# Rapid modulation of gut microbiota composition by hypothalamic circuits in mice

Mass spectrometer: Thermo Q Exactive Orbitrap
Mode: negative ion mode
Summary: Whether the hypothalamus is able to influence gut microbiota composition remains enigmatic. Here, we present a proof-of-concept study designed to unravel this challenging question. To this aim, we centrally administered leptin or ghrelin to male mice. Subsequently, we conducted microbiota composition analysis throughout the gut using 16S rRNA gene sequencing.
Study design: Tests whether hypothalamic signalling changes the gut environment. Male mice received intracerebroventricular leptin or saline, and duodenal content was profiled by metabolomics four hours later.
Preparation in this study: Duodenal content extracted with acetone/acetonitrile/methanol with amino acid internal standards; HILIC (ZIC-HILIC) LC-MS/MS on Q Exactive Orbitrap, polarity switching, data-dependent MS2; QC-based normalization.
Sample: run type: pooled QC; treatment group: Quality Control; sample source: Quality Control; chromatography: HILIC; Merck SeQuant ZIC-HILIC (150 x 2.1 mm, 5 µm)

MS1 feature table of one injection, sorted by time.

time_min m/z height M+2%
8.79 133.0206 9.6e4 -
8.79 94.0121 5.4e4 -
8.79 453.3046 4.2e4 -
8.85 145.0154 5.6e5 -
8.85 316.1880 4.4e5 -
8.85 379.1756 4.2e5 -
8.85 288.9751 3.6e5 -
8.85 201.8028 3.5e5 -
8.85 343.1991 3.1e5 -
8.85 132.9556 2.9e5 -
8.85 223.9004 2.5e5 -
8.85 245.0071 2.1e5 -
8.85 393.1909 2.0e5 -
8.85 368.1773 1.9e5 -
8.85 193.8163 1.9e5 -
8.85 192.0344 1.9e5 -
8.85 173.0822 1.7e5 -
8.85 162.8471 1.7e5 -
8.85 210.9839 1.6e5 -
8.85 443.2513 1.5e5 -
8.85 191.0205 1.4e5 -
8.85 381.1722 1.3e5 -
8.85 176.0438 1.3e5 -
8.85 185.0231 1.1e5 -
8.85 228.0108 1.0e5 -
8.85 96.9705 9.9e4 -
8.85 177.9139 8.6e4 -
8.85 395.1883 8.6e4 -
8.85 226.0129 8.4e4 -
8.85 247.0042 7.9e4 -
8.85 298.1773 7.7e4 -
8.85 242.0785 7.3e4 -
8.85 197.0132 7.0e4 -
8.85 132.0315 6.2e4 -
8.85 390.1703 6.2e4 -
8.85 190.0189 5.5e4 -
8.85 136.8930 5.4e4 -
8.85 225.0080 3.8e4 -
8.85 375.2757 3.7e4 -
8.90 358.1986 3.5e5 -
8.90 233.0968 2.9e5 -
8.90 91.0282 2.5e5 -
8.90 174.0467 2.2e5 -
8.90 162.8335 2.1e5 -
8.90 92.9287 2.0e5 -
8.90 162.8346 2.0e5 -
8.90 413.2404 1.7e5 -
8.90 94.9259 1.7e5 -
8.90 219.8459 1.6e5 -
8.90 429.2360 1.6e5 -
8.90 317.0647 1.1e5 -
8.90 180.0346 1.0e5 -
8.90 222.9034 7.1e4 -
8.90 425.1631 6.5e4 -
8.90 472.2769 4.5e4 -
8.90 173.0577 3.5e4 -
8.96 197.9739 4.3e5 -
8.96 144.9711 3.8e5 -
8.96 208.9865 3.2e5 -
8.96 123.9505 2.8e5 -
8.96 125.9476 2.6e5 -
8.96 209.9348 1.9e5 -
8.96 200.9555 1.7e5 -
8.96 80.9727 1.6e5 -
8.96 153.8698 1.3e5 -
8.96 515.2870 9.8e4 -
8.96 155.8668 7.1e4 -
8.96 389.1869 6.1e4 -
8.96 202.9525 4.3e4 -
8.96 80.9557 3.1e4 -
9.01 556.3181 5.2e5 -
9.01 74.9404 3.1e5 -
9.01 415.2201 2.5e5 -
9.01 108.9211 1.9e5 -
9.01 134.8960 1.5e5 -
9.01 303.9796 1.3e5 -
9.01 84.9766 3.7e4 -
9.07 566.3468 4.9e5 -
9.07 344.1830 3.9e5 -
9.07 425.1982 6.6e4 -
9.07 473.2616 4.8e4 -
9.12 272.1613 3.4e5 -
9.12 308.1381 2.9e5 -
9.12 248.1139 9.1e4 -
9.17 348.1602 4.9e5 -
9.17 227.0777 3.7e5 -
9.17 431.2513 2.5e5 -
9.17 467.2276 2.2e5 -
9.17 458.2619 1.8e5 -
9.17 229.0052 1.1e5 -
9.17 375.1716 8.6e4 -
9.17 92.0106 7.7e4 -
9.17 494.2378 7.5e4 -
9.17 162.9835 6.7e4 -
9.17 381.2143 6.2e4 -
9.23 68.9958 5.4e5 -
9.23 80.9656 4.9e5 -
9.23 287.0077 3.5e5 -
9.23 139.0049 1.1e5 -
9.23 371.2305 8.6e4 -
9.23 340.1461 7.9e4 -
9.23 284.1613 7.8e4 -
9.23 183.0549 2.9e4 -
9.28 253.8268 3.3e5 -
9.28 102.9578 1.8e5 -
9.28 207.8374 1.3e5 -
9.28 91.9908 7.6e4 -
9.28 198.8091 7.6e4 -
9.28 152.9874 7.0e4 -
9.28 205.0362 5.7e4 -
9.28 115.0413 4.8e4 -
9.33 256.8221 3.4e5 -
9.33 258.8187 3.0e5 -
9.33 219.8457 3.0e5 -
9.33 317.0647 2.5e5 -
9.33 293.0488 2.5e5 -
9.33 221.8429 2.2e5 -
9.33 160.8501 1.7e5 -
9.33 261.8129 1.7e5 -
9.33 459.2458 1.6e5 -
9.33 327.0938 1.4e5 -
9.33 180.9006 1.1e5 -
9.33 125.8740 9.3e4 -
9.33 126.8823 8.4e4 -
9.33 162.8952 6.2e4 -
9.33 215.1160 5.4e4 -
9.33 160.8978 4.9e4 -
9.39 185.8665 5.6e5 -
9.39 352.1647 5.4e5 -
9.39 138.9719 2.6e5 -
9.39 354.1616 2.0e5 -
9.39 135.9722 1.8e5 -
9.39 355.1991 1.0e5 -
9.39 163.8739 9.1e4 -
9.39 417.2356 8.7e4 -
9.39 104.9550 5.2e4 -
9.44 159.8797 5.7e5 -
9.44 272.0621 5.2e5 -
9.44 209.0673 3.6e5 -
9.44 302.1720 3.4e5 -
9.44 141.8691 3.3e5 -
9.44 216.8774 2.2e5 -
9.44 338.1491 2.1e5 -
9.44 143.8662 1.9e5 -
9.44 165.0349 1.4e5 -
9.44 168.9822 1.1e5 -
9.44 258.1091 8.4e4 -
9.44 255.0722 8.3e4 -
9.44 166.0156 6.3e4 -
9.44 240.9110 5.0e4 -
9.49 161.8768 4.8e5 -
9.49 190.9293 4.6e5 -
9.49 409.1860 3.4e5 -
9.49 375.1709 2.9e5 -
9.49 299.0983 2.5e5 -
9.49 160.8379 1.7e5 -
9.49 132.9558 1.6e5 -
9.49 146.9399 1.6e5 -
9.49 315.8335 1.5e5 -
9.49 119.9483 1.4e5 -
9.49 444.2463 1.1e5 -
9.49 223.0860 1.1e5 -
9.49 90.9930 9.6e4 -
9.49 177.9140 8.3e4 -
9.49 138.8613 6.7e4 -
9.49 109.0420 5.2e4 -
9.49 175.0217 5.0e4 -
9.49 140.0365 4.5e4 -
9.49 246.9274 3.4e4 -
9.55 169.0516 2.3e5 -
9.55 238.0208 1.8e5 -
9.55 316.0887 1.7e5 -
9.55 229.0058 9.5e4 -
9.55 107.9951 6.7e4 -
9.55 91.0234 6.4e4 -
9.55 128.8793 6.1e4 -
9.55 156.0064 5.9e4 -
9.55 165.0315 5.4e4 -
9.55 124.9852 5.1e4 -
9.55 168.0159 4.5e4 -
9.55 84.9437 4.2e4 -
9.55 310.9319 3.2e4 -
9.55 155.0475 2.9e4 -
9.60 248.9219 5.8e5 -
9.60 293.1141 5.2e5 -
9.60 232.9251 1.9e5 -
9.60 316.1515 1.8e5 -
9.60 288.9087 1.6e5 -
9.60 170.8718 1.3e5 -
9.60 211.9317 1.2e5 -
9.60 172.8688 1.1e5 -
9.60 320.1289 9.0e4 -
9.60 296.9406 8.6e4 -
9.60 116.9085 7.6e4 -
9.60 82.9465 6.8e4 -
9.60 189.0777 6.6e4 -
9.60 212.9290 6.5e4 -
9.60 138.0321 5.9e4 -
9.60 84.9912 5.9e4 -
9.60 141.0318 3.1e4 -
